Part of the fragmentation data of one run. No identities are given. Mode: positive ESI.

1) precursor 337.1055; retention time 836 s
* m/z 337.1039 (I=100)
* m/z 296.9715 (I=5)
* m/z 296.3286 (I=5)
* m/z 261.1101 (I=5)
* m/z 210.8840 (I=6)
* m/z 208.9140 (I=5)
* m/z 208.0970 (I=5)
* m/z 190.9669 (I=5)
* m/z 184.8941 (I=6)
* m/z 170.9648 (I=6)
* m/z 158.9619 (I=5)
* m/z 157.1190 (I=5)
* m/z 152.1158 (I=6)
* m/z 151.1089 (I=9)

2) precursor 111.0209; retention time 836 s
* m/z 111.0245 (I=33)
* m/z 109.0190 (I=7)
* m/z 107.0020 (I=7)
* m/z 106.0139 (I=27)
* m/z 105.8557 (I=5)
* m/z 100.0180 (I=14)
* m/z 99.9955 (I=7)
* m/z 98.0068 (I=8)
* m/z 97.0092 (I=100)
* m/z 92.0469 (I=6)
* m/z 89.0049 (I=18)
* m/z 88.0049 (I=39)
* m/z 83.9982 (I=10)
* m/z 74.9316 (I=10)

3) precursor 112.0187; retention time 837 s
* m/z 110.0165 (I=7)
* m/z 109.0213 (I=33)
* m/z 108.0107 (I=10)
* m/z 107.0116 (I=24)
* m/z 106.0152 (I=81)
* m/z 101.0120 (I=12)
* m/z 98.0102 (I=38)
* m/z 97.9936 (I=15)
* m/z 97.0108 (I=100)
* m/z 88.9996 (I=16)
* m/z 88.0048 (I=44)

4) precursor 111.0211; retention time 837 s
* m/z 111.0209 (I=8)
* m/z 109.0171 (I=28)
* m/z 107.0099 (I=11)
* m/z 106.0153 (I=82)
* m/z 100.8794 (I=8)
* m/z 100.0168 (I=20)
* m/z 99.0058 (I=13)
* m/z 98.0108 (I=20)
* m/z 97.0102 (I=100)
* m/z 89.0008 (I=10)
* m/z 88.0028 (I=45)

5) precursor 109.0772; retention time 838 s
* m/z 109.0755 (I=100)
* m/z 106.0108 (I=8)
* m/z 101.0130 (I=6)
* m/z 98.9496 (I=6)
* m/z 97.0090 (I=5)
* m/z 88.0043 (I=5)

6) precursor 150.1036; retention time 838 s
* m/z 150.1007 (I=100)
* m/z 134.0723 (I=10)
* m/z 124.0867 (I=5)
* m/z 123.0952 (I=18)
* m/z 110.0724 (I=9)
* m/z 90.9787 (I=7)
* m/z 82.9450 (I=5)
* m/z 80.9480 (I=52)

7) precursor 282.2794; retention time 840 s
* m/z 282.2777 (I=100)
* m/z 279.9085 (I=10)
* m/z 266.2560 (I=8)
* m/z 251.8892 (I=9)
* m/z 241.2792 (I=10)
* m/z 240.2691 (I=18)
* m/z 216.9241 (I=22)
* m/z 216.8866 (I=8)
* m/z 215.8816 (I=11)
* m/z 194.0605 (I=9)
* m/z 139.0805 (I=9)
* m/z 125.1338 (I=8)
* m/z 111.1157 (I=8)
* m/z 83.0866 (I=23)

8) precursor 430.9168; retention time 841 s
* m/z 429.2790 (I=13)
* m/z 428.2360 (I=17)
* m/z 342.9624 (I=10)
* m/z 320.8632 (I=15)
* m/z 304.9880 (I=8)
* m/z 304.3574 (I=9)
* m/z 294.9335 (I=12)
* m/z 280.1147 (I=8)
* m/z 226.9520 (I=100)
* m/z 198.9901 (I=9)
* m/z 190.8998 (I=8)
* m/z 188.0256 (I=10)
* m/z 158.9632 (I=31)
* m/z 90.9783 (I=14)

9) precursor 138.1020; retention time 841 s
* m/z 121.0748 (I=69)
* m/z 120.0537 (I=74)
* m/z 115.9562 (I=46)
* m/z 111.0793 (I=59)
* m/z 97.0772 (I=100)

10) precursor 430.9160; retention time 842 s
* m/z 429.3045 (I=15)
* m/z 429.2504 (I=12)
* m/z 428.2967 (I=11)
* m/z 365.1122 (I=9)
* m/z 348.9970 (I=9)
* m/z 294.9364 (I=12)
* m/z 252.8745 (I=12)
* m/z 249.9795 (I=13)
* m/z 226.9513 (I=100)
* m/z 226.8311 (I=11)
* m/z 192.9280 (I=10)
* m/z 158.9640 (I=52)
* m/z 90.9775 (I=11)
* m/z 80.9476 (I=9)

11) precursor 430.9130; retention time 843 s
* m/z 429.2782 (I=12)
* m/z 428.2956 (I=7)
* m/z 425.9644 (I=11)
* m/z 384.9651 (I=8)
* m/z 383.0280 (I=9)
* m/z 363.0038 (I=7)
* m/z 347.1656 (I=10)
* m/z 310.3395 (I=9)
* m/z 294.9397 (I=19)
* m/z 227.9548 (I=15)
* m/z 226.9505 (I=100)
* m/z 158.9624 (I=39)
* m/z 90.9786 (I=43)
* m/z 82.9445 (I=8)

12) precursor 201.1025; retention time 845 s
* m/z 201.1027 (I=100)
* m/z 198.9826 (I=7)
* m/z 185.1014 (I=5)
* m/z 183.9760 (I=8)
* m/z 171.0902 (I=6)
* m/z 168.0788 (I=6)
* m/z 159.0909 (I=6)
* m/z 155.9770 (I=6)
* m/z 135.9949 (I=6)
* m/z 135.0957 (I=5)
* m/z 133.9743 (I=8)
* m/z 132.9929 (I=8)
* m/z 108.0480 (I=6)
* m/z 101.9900 (I=7)

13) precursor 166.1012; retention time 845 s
* m/z 166.0993 (I=100)
* m/z 149.0692 (I=14)
* m/z 132.0739 (I=9)
* m/z 127.0848 (I=5)
* m/z 126.1049 (I=6)
* m/z 126.0625 (I=8)
* m/z 125.0840 (I=21)
* m/z 124.1156 (I=5)
* m/z 124.0868 (I=36)
* m/z 124.0596 (I=8)
* m/z 123.1051 (I=7)
* m/z 97.0749 (I=6)
* m/z 96.0893 (I=10)
* m/z 80.9488 (I=7)

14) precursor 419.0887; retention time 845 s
* m/z 419.0889 (I=100)
* m/z 402.0808 (I=6)
* m/z 401.0689 (I=7)
* m/z 334.9536 (I=6)
* m/z 326.0360 (I=18)
* m/z 284.0730 (I=6)
* m/z 280.0354 (I=6)
* m/z 252.0308 (I=8)
* m/z 226.9515 (I=9)
* m/z 216.9869 (I=6)
* m/z 216.9245 (I=7)
* m/z 216.9050 (I=5)
* m/z 108.0444 (I=52)
* m/z 80.9490 (I=12)

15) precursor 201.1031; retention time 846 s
* m/z 201.1028 (I=100)
* m/z 187.0864 (I=4)
* m/z 180.0831 (I=5)
* m/z 179.9786 (I=5)
* m/z 166.9724 (I=4)
* m/z 161.0712 (I=4)
* m/z 160.9120 (I=3)
* m/z 135.9917 (I=4)
* m/z 128.0614 (I=4)
* m/z 108.0470 (I=6)

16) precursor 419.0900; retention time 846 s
* m/z 419.0899 (I=100)
* m/z 417.3780 (I=9)
* m/z 396.9290 (I=11)
* m/z 389.0962 (I=9)
* m/z 352.7964 (I=10)
* m/z 348.0602 (I=9)
* m/z 279.9826 (I=12)
* m/z 226.9519 (I=18)
* m/z 223.1062 (I=11)
* m/z 218.0049 (I=9)
* m/z 216.9236 (I=17)
* m/z 108.0459 (I=55)
* m/z 93.0575 (I=10)
* m/z 82.9467 (I=15)

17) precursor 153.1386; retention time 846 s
* m/z 153.1364 (I=100)
* m/z 135.9253 (I=10)
* m/z 135.0926 (I=11)
* m/z 116.9700 (I=9)
* m/z 112.0863 (I=5)
* m/z 110.0670 (I=9)
* m/z 95.0550 (I=6)

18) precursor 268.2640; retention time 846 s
* m/z 268.2665 (I=100)
* m/z 266.2481 (I=12)
* m/z 242.9672 (I=11)
* m/z 226.2459 (I=20)
* m/z 226.0421 (I=9)
* m/z 199.1024 (I=18)
* m/z 181.8811 (I=10)
* m/z 147.0638 (I=22)
* m/z 133.9680 (I=9)
* m/z 125.1348 (I=9)
* m/z 123.1133 (I=12)
* m/z 111.1167 (I=14)
* m/z 108.0432 (I=10)
* m/z 80.9514 (I=14)

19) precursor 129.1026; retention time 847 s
* m/z 129.1039 (I=100)
* m/z 122.8693 (I=19)
* m/z 120.9773 (I=7)
* m/z 118.9669 (I=7)
* m/z 116.9713 (I=5)
* m/z 97.0096 (I=12)
* m/z 88.0819 (I=17)
* m/z 87.0934 (I=11)
* m/z 87.0541 (I=7)

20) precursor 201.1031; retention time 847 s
* m/z 201.1022 (I=100)
* m/z 197.9879 (I=5)
* m/z 186.0992 (I=7)
* m/z 184.0731 (I=7)
* m/z 179.9838 (I=20)
* m/z 171.0912 (I=16)
* m/z 161.1114 (I=8)
* m/z 160.0872 (I=7)
* m/z 158.9654 (I=10)
* m/z 156.0764 (I=12)
* m/z 155.0745 (I=8)
* m/z 132.0676 (I=13)
* m/z 108.0465 (I=43)
* m/z 97.0769 (I=9)

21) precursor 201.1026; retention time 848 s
* m/z 201.1036 (I=100)
* m/z 194.9953 (I=10)
* m/z 184.0692 (I=11)
* m/z 179.9835 (I=5)
* m/z 179.0224 (I=8)
* m/z 176.0990 (I=8)
* m/z 162.1023 (I=13)
* m/z 160.0360 (I=8)
* m/z 159.0781 (I=6)
* m/z 156.0822 (I=6)
* m/z 135.9830 (I=6)
* m/z 134.0730 (I=8)
* m/z 109.9413 (I=12)
* m/z 107.0509 (I=5)

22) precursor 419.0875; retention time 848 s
* m/z 419.0885 (I=100)
* m/z 389.2488 (I=9)
* m/z 376.0679 (I=9)
* m/z 333.9068 (I=10)
* m/z 326.0302 (I=15)
* m/z 302.0881 (I=10)
* m/z 299.0835 (I=9)
* m/z 226.9515 (I=22)
* m/z 216.9202 (I=10)
* m/z 184.8908 (I=12)
* m/z 128.0550 (I=9)
* m/z 108.0444 (I=14)
* m/z 82.9428 (I=18)
* m/z 80.9482 (I=18)

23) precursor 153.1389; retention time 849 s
* m/z 153.1405 (I=100)
* m/z 137.0708 (I=5)
* m/z 136.0849 (I=5)
* m/z 125.0585 (I=7)
* m/z 124.1140 (I=6)
* m/z 112.0890 (I=10)
* m/z 111.0696 (I=12)
* m/z 110.0724 (I=12)
* m/z 84.0543 (I=3)

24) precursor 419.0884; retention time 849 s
* m/z 419.0859 (I=100)
* m/z 417.3065 (I=20)
* m/z 417.2713 (I=10)
* m/z 389.0925 (I=12)
* m/z 372.0220 (I=10)
* m/z 338.9975 (I=10)
* m/z 326.0259 (I=10)
* m/z 284.0152 (I=10)
* m/z 252.9913 (I=12)
* m/z 226.9556 (I=31)
* m/z 190.9022 (I=17)
* m/z 108.0449 (I=34)
* m/z 80.9480 (I=21)
* m/z 80.0520 (I=26)

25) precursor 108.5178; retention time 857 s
* m/z 108.0817 (I=100)
* m/z 107.9677 (I=25)
* m/z 107.9432 (I=18)

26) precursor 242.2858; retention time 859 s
* m/z 242.2849 (I=100)
* m/z 228.1046 (I=6)
* m/z 224.0862 (I=6)
* m/z 221.0070 (I=6)
* m/z 202.0861 (I=7)
* m/z 199.2218 (I=6)
* m/z 172.9819 (I=6)
* m/z 161.9660 (I=6)
* m/z 134.0682 (I=6)
* m/z 125.0700 (I=6)
* m/z 121.0714 (I=7)
* m/z 115.9735 (I=7)
* m/z 108.0403 (I=6)
* m/z 107.9675 (I=13)

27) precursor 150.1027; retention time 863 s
* m/z 150.0999 (I=100)
* m/z 135.0879 (I=7)
* m/z 134.0629 (I=9)
* m/z 124.0828 (I=4)
* m/z 111.0913 (I=12)
* m/z 82.9461 (I=14)
* m/z 80.9469 (I=9)

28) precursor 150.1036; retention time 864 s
* m/z 150.1029 (I=100)
* m/z 140.0727 (I=11)
* m/z 133.0721 (I=11)
* m/z 132.0783 (I=12)
* m/z 130.0645 (I=11)
* m/z 111.0679 (I=10)
* m/z 82.9368 (I=16)
* m/z 80.9482 (I=20)
* m/z 80.0379 (I=12)

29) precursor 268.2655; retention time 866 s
* m/z 268.2668 (I=100)
* m/z 227.2539 (I=10)
* m/z 227.2424 (I=6)
* m/z 226.1381 (I=5)
* m/z 225.0907 (I=7)
* m/z 216.9914 (I=4)
* m/z 187.0963 (I=7)
* m/z 158.9533 (I=6)
* m/z 151.0966 (I=10)
* m/z 132.9884 (I=15)
* m/z 117.0703 (I=11)
* m/z 111.1135 (I=4)
* m/z 90.9794 (I=6)
* m/z 83.0858 (I=11)

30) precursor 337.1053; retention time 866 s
* m/z 337.1056 (I=100)
* m/z 335.3408 (I=3)
* m/z 297.3344 (I=4)
* m/z 279.1196 (I=5)
* m/z 272.0147 (I=4)
* m/z 268.9961 (I=3)
* m/z 266.9825 (I=4)
* m/z 261.0988 (I=4)
* m/z 251.9663 (I=5)
* m/z 250.8669 (I=5)
* m/z 237.1094 (I=10)
* m/z 220.1161 (I=4)
* m/z 190.0453 (I=5)
* m/z 161.0883 (I=5)

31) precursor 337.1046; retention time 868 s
* m/z 337.1031 (I=100)
* m/z 304.0665 (I=4)
* m/z 296.3357 (I=4)
* m/z 272.0123 (I=4)
* m/z 268.8625 (I=4)
* m/z 266.9618 (I=3)
* m/z 230.0954 (I=4)
* m/z 200.0591 (I=4)
* m/z 190.9029 (I=3)
* m/z 167.9183 (I=6)
* m/z 149.0634 (I=3)
* m/z 126.0850 (I=4)
* m/z 97.0997 (I=5)
* m/z 82.9464 (I=4)

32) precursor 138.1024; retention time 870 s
* m/z 138.1005 (I=100)
* m/z 121.0741 (I=4)
* m/z 117.9747 (I=6)
* m/z 98.0962 (I=8)
* m/z 97.0763 (I=6)
* m/z 93.0448 (I=6)

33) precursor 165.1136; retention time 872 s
* m/z 165.1118 (I=100)
* m/z 162.8142 (I=5)
* m/z 149.0837 (I=3)
* m/z 148.0884 (I=9)
* m/z 147.0936 (I=5)
* m/z 126.1015 (I=3)
* m/z 125.0858 (I=6)
* m/z 124.0881 (I=11)
* m/z 123.0869 (I=5)
* m/z 122.0866 (I=3)
* m/z 121.9726 (I=3)
* m/z 121.0783 (I=5)
* m/z 107.0679 (I=8)
* m/z 83.0596 (I=3)

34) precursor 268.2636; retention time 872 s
* m/z 268.2675 (I=100)
* m/z 239.1072 (I=9)
* m/z 227.2575 (I=16)
* m/z 226.2547 (I=24)
* m/z 204.0229 (I=6)
* m/z 196.0981 (I=8)
* m/z 184.8833 (I=8)
* m/z 184.0837 (I=7)
* m/z 182.0787 (I=7)
* m/z 147.0437 (I=7)
* m/z 125.1372 (I=7)
* m/z 111.1138 (I=17)
* m/z 97.1055 (I=11)
* m/z 86.0973 (I=7)

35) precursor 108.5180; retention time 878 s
* m/z 106.0158 (I=55)
* m/z 100.0124 (I=11)
* m/z 98.0138 (I=100)
* m/z 97.0101 (I=90)
* m/z 88.0082 (I=22)
* m/z 87.0049 (I=44)

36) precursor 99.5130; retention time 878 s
* m/z 98.0073 (I=5)
* m/z 97.0101 (I=100)
* m/z 89.0044 (I=8)
* m/z 88.0053 (I=33)
* m/z 79.9981 (I=6)
* m/z 79.0018 (I=8)

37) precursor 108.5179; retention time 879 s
* m/z 106.0144 (I=10)
* m/z 106.0004 (I=5)
* m/z 105.0153 (I=5)
* m/z 101.0122 (I=6)
* m/z 98.0141 (I=100)
* m/z 97.0021 (I=4)
* m/z 96.0089 (I=83)
* m/z 95.0148 (I=10)
* m/z 89.0015 (I=6)
* m/z 87.0049 (I=41)
* m/z 86.9842 (I=8)
* m/z 86.0072 (I=5)
* m/z 78.0001 (I=5)

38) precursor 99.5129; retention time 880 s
* m/z 98.0086 (I=20)
* m/z 97.0105 (I=100)
* m/z 96.0063 (I=4)
* m/z 88.0050 (I=42)
* m/z 87.0049 (I=5)

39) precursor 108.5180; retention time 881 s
* m/z 106.0163 (I=8)
* m/z 105.0162 (I=8)
* m/z 104.0149 (I=4)
* m/z 100.0139 (I=6)
* m/z 98.0138 (I=72)
* m/z 97.0299 (I=5)
* m/z 97.0103 (I=20)
* m/z 96.0096 (I=80)
* m/z 95.0115 (I=4)
* m/z 90.9475 (I=7)
* m/z 88.0064 (I=8)
* m/z 87.0050 (I=100)
* m/z 86.0074 (I=13)
* m/z 77.9995 (I=5)

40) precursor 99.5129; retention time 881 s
* m/z 98.0093 (I=26)
* m/z 97.0103 (I=100)
* m/z 96.0093 (I=21)
* m/z 91.0073 (I=5)
* m/z 89.0034 (I=12)
* m/z 88.0042 (I=33)
* m/z 87.0034 (I=23)
* m/z 79.0192 (I=5)
* m/z 78.9986 (I=5)

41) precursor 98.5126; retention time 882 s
* m/z 97.0096 (I=29)
* m/z 96.0111 (I=72)
* m/z 90.9458 (I=6)
* m/z 88.9976 (I=6)
* m/z 88.0298 (I=4)
* m/z 88.0050 (I=10)
* m/z 87.0049 (I=100)

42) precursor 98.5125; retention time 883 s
* m/z 97.0123 (I=34)
* m/z 96.0095 (I=100)
* m/z 95.0141 (I=14)
* m/z 90.9507 (I=8)
* m/z 88.0211 (I=6)
* m/z 88.0053 (I=9)
* m/z 87.0039 (I=81)
* m/z 86.9252 (I=5)

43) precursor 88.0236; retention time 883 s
* m/z 86.0240 (I=33)
* m/z 86.0059 (I=100)
* m/z 79.0026 (I=91)
* m/z 77.9995 (I=44)

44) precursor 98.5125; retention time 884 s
* m/z 97.0099 (I=16)
* m/z 96.0093 (I=72)
* m/z 87.0048 (I=100)
* m/z 86.0062 (I=7)
* m/z 78.9984 (I=4)

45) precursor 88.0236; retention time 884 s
* m/z 86.0040 (I=100)
* m/z 85.0099 (I=20)
* m/z 82.9977 (I=26)
* m/z 77.9933 (I=41)
* m/z 77.0022 (I=38)

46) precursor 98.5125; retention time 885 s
* m/z 97.0089 (I=10)
* m/z 96.0095 (I=83)
* m/z 95.0114 (I=5)
* m/z 87.0050 (I=100)

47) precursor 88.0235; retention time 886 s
* m/z 86.0076 (I=100)
* m/z 77.9999 (I=58)
* m/z 77.0042 (I=10)

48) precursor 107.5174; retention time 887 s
* m/z 104.0123 (I=24)
* m/z 99.9459 (I=9)
* m/z 98.0135 (I=12)
* m/z 96.0097 (I=14)
* m/z 95.0292 (I=13)
* m/z 95.0113 (I=62)
* m/z 86.0059 (I=100)

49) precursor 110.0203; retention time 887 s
* m/z 110.0209 (I=9)
* m/z 105.0150 (I=7)
* m/z 99.0135 (I=21)
* m/z 98.0147 (I=9)
* m/z 96.0099 (I=71)
* m/z 95.0130 (I=5)
* m/z 87.0046 (I=100)
* m/z 86.0071 (I=7)
* m/z 77.9993 (I=10)

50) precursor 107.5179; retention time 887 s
* m/z 104.0197 (I=15)
* m/z 98.0117 (I=36)
* m/z 97.9525 (I=12)
* m/z 96.0085 (I=14)
* m/z 95.0117 (I=94)
* m/z 87.0041 (I=69)
* m/z 86.0386 (I=15)
* m/z 86.0082 (I=100)
* m/z 85.9445 (I=10)
* m/z 85.0077 (I=37)
* m/z 82.9979 (I=9)

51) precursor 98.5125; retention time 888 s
* m/z 96.0095 (I=100)
* m/z 90.9465 (I=5)
* m/z 87.0046 (I=91)
* m/z 78.0004 (I=11)

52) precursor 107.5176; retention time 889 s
* m/z 98.9495 (I=11)
* m/z 98.0099 (I=11)
* m/z 96.0094 (I=26)
* m/z 95.0132 (I=81)
* m/z 92.0117 (I=15)
* m/z 90.9487 (I=10)
* m/z 87.0059 (I=60)
* m/z 86.9786 (I=9)
* m/z 86.0080 (I=100)
* m/z 85.9737 (I=14)
* m/z 85.8821 (I=7)
* m/z 76.9997 (I=28)

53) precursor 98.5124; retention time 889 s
* m/z 96.0100 (I=100)
* m/z 95.0109 (I=4)
* m/z 90.9475 (I=7)
* m/z 87.0046 (I=86)

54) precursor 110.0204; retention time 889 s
* m/z 110.0211 (I=7)
* m/z 105.0142 (I=6)
* m/z 99.0134 (I=20)
* m/z 98.0146 (I=8)
* m/z 96.0100 (I=62)
* m/z 87.0047 (I=100)
* m/z 86.0069 (I=5)
* m/z 77.9999 (I=8)

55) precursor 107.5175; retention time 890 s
* m/z 105.0184 (I=7)
* m/z 104.0225 (I=13)
* m/z 99.0162 (I=20)
* m/z 98.0138 (I=21)
* m/z 96.0067 (I=19)
* m/z 95.0096 (I=38)
* m/z 93.0139 (I=12)
* m/z 87.0035 (I=31)
* m/z 86.0069 (I=100)
* m/z 82.9942 (I=11)

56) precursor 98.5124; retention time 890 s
* m/z 96.0097 (I=87)
* m/z 95.0117 (I=5)
* m/z 87.0047 (I=100)
* m/z 86.0067 (I=6)

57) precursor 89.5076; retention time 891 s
* m/z 87.0046 (I=100)
* m/z 86.0070 (I=7)
* m/z 77.9996 (I=4)

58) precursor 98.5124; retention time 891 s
* m/z 97.0097 (I=6)
* m/z 96.0096 (I=100)
* m/z 95.0127 (I=8)
* m/z 87.0046 (I=100)
* m/z 78.0012 (I=6)

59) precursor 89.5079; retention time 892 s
* m/z 87.0046 (I=100)

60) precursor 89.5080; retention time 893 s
* m/z 87.0046 (I=100)
* m/z 86.0068 (I=6)
* m/z 77.9995 (I=5)

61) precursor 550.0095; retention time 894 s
* m/z 539.0027 (I=11)
* m/z 538.5012 (I=23)
* m/z 527.9978 (I=5)
* m/z 527.4952 (I=18)
* m/z 526.9930 (I=100)
* m/z 525.9940 (I=8)
* m/z 133.9696 (I=18)
* m/z 115.9589 (I=19)

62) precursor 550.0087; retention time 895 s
* m/z 539.0051 (I=5)
* m/z 538.5009 (I=14)
* m/z 527.9905 (I=8)
* m/z 527.4926 (I=34)
* m/z 526.9929 (I=100)
* m/z 526.4995 (I=7)
* m/z 525.9870 (I=6)
* m/z 321.9376 (I=5)
* m/z 247.9357 (I=4)
* m/z 246.9214 (I=4)
* m/z 133.9692 (I=14)
* m/z 131.9768 (I=5)
* m/z 116.9637 (I=4)
* m/z 115.9606 (I=21)

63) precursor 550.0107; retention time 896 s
* m/z 538.5056 (I=20)
* m/z 527.9960 (I=18)
* m/z 527.4989 (I=22)
* m/z 526.9919 (I=100)
* m/z 525.9917 (I=16)
* m/z 433.9458 (I=5)
* m/z 248.9075 (I=5)
* m/z 247.9383 (I=9)
* m/z 246.9214 (I=8)
* m/z 151.9812 (I=5)
* m/z 133.9701 (I=30)
* m/z 115.9582 (I=20)
* m/z 114.9675 (I=7)
* m/z 113.9628 (I=7)

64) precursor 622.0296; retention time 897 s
* m/z 622.0288 (I=100)
* m/z 457.9931 (I=5)
* m/z 413.9878 (I=4)
* m/z 391.9746 (I=4)
* m/z 352.9486 (I=6)
* m/z 349.9615 (I=4)
* m/z 331.9537 (I=12)
* m/z 290.9321 (I=7)
* m/z 289.9424 (I=11)
* m/z 287.9547 (I=5)
* m/z 274.9473 (I=5)
* m/z 274.9212 (I=7)
* m/z 247.9343 (I=8)
* m/z 226.9733 (I=5)

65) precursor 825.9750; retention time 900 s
* m/z 825.9655 (I=100)
* m/z 702.8591 (I=14)
* m/z 583.7428 (I=12)
* m/z 523.0708 (I=13)
* m/z 467.9223 (I=15)
* m/z 357.9081 (I=12)
* m/z 337.7674 (I=15)
* m/z 321.9168 (I=12)
* m/z 317.9249 (I=11)
* m/z 265.9031 (I=13)
* m/z 263.8960 (I=12)
* m/z 247.9351 (I=13)
* m/z 234.0002 (I=13)
* m/z 183.9548 (I=12)

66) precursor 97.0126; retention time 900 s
* m/z 97.0103 (I=15)
* m/z 95.0143 (I=5)
* m/z 90.9477 (I=16)
* m/z 87.0050 (I=100)
* m/z 86.0040 (I=9)
* m/z 84.0115 (I=4)
* m/z 77.0004 (I=5)

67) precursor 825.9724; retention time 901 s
* m/z 825.9625 (I=100)
* m/z 822.0199 (I=19)
* m/z 789.9988 (I=19)
* m/z 748.8337 (I=14)
* m/z 689.6082 (I=12)
* m/z 581.9389 (I=18)
* m/z 538.9553 (I=11)
* m/z 339.9160 (I=13)
* m/z 337.8910 (I=28)
* m/z 335.8980 (I=14)
* m/z 303.8958 (I=16)
* m/z 299.9044 (I=11)
* m/z 265.9052 (I=16)
* m/z 248.9786 (I=18)

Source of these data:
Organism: Citrus sinensis
Instrument: maXis 4G
Preparation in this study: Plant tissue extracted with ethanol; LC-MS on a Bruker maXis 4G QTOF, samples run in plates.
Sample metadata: genotype: rootstock: Swingle; health: Unclassified; hlb disease rating: 2.5; strain: Valencia; material: Budwood
Data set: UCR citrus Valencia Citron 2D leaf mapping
